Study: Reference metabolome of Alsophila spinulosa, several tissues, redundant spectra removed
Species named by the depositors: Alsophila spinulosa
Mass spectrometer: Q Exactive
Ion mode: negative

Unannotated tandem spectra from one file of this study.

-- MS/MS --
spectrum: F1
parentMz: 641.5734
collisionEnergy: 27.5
m/e;Int.
283.2646;100
284.2686;1

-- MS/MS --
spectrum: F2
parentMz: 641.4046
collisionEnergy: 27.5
m/e;Int.
93.0348;3
97.0294;2
107.0506;2
141.0918;2
151.0761;3
163.1127;7
165.1281;8
181.1237;2
207.1007;5
231.1012;2
247.2056;7
248.1033;8
256.0624;2
287.1630;4
291.1965;50
309.2076;55
313.1457;5
313.1790;46
331.1525;9
331.1891;100
342.7409;2
641.4022;4

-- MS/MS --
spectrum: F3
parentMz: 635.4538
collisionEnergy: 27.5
m/e;Int.
59.0139;100
71.0138;1
89.0246;3

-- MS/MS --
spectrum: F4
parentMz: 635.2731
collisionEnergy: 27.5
m/e;Int.
59.0138;4
85.0295;4
122.0612;8
160.0643;20
161.0721;14
172.0641;4
173.0721;7
188.0959;4
189.1035;15
213.1041;4
215.0831;8
267.1010;6
282.1250;31
294.1251;16
310.1565;18
336.1359;15
354.1464;100
362.1504;5
398.1725;47
406.1413;6
535.2206;7
635.2736;17

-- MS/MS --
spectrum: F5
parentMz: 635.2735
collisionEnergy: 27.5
m/e;Int.
59.0139;11
61.9885;3
71.0143;4
88.9882;5
122.0613;3
133.0294;10
135.0452;5
160.0643;16
161.0721;6
189.1033;17
215.0833;9
267.1002;5
282.1248;30
294.1257;11
310.1565;14
336.1374;17
354.1468;100
362.1532;3
398.1734;38
406.1420;4
535.2249;5
635.2707;21

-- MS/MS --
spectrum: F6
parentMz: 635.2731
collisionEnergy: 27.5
m/e;Int.
85.0298;4
122.0616;7
160.0645;21
161.0723;14
172.0641;4
173.0719;6
187.0876;4
188.0957;6
189.1036;18
213.1035;4
215.0829;9
267.1016;5
282.1249;31
294.1257;16
310.1565;17
336.1359;17
354.1466;100
362.1518;4
398.1730;51
406.1410;5
535.2184;7
635.2742;17

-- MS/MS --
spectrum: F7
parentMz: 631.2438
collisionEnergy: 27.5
m/e;Int.
99.9259;10
116.9286;100
116.9725;4
117.0198;1

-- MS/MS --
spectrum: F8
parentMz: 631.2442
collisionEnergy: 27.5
m/e;Int.
99.9259;10
116.9286;100
116.9724;5

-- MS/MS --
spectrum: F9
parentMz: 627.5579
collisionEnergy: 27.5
m/e;Int.
269.2489;100
270.2523;1

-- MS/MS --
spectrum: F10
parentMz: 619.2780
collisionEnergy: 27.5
m/e;Int.
120.0455;9
136.0768;13
148.0406;39
150.0561;39
160.0403;10
161.0484;13
162.0561;12
173.0481;11
176.0590;14
228.1034;55
243.0777;33
244.0854;74
245.0929;49
245.1294;35
271.1088;12
272.0930;57
289.1197;47
315.0991;48
382.1776;9
452.1834;100
456.2146;24
619.2780;34

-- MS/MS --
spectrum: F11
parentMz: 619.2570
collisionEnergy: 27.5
m/e;Int.
78.9591;3
96.9600;2
107.9313;2
110.1242;2
389.1537;2
401.1368;2
415.1584;2
416.1647;12
448.0448;2
458.1763;2
459.1834;100
473.2010;14
474.2075;2
490.2751;2
494.3801;2
518.1961;35
532.2116;4
533.2205;49
587.2281;3
619.2565;48

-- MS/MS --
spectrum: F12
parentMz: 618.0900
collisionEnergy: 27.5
m/e;Int.
61.9883;8
65.0033;8
107.0139;12
119.0503;27
150.0562;5
151.0038;35
174.0432;5
190.0746;8
232.0855;9
239.0356;7
257.0460;7
283.0251;60
297.0423;5
325.0359;13
367.0463;6
380.1625;8
403.0832;33
454.1990;8
455.2023;7
555.0943;100
573.2738;19
574.2769;34
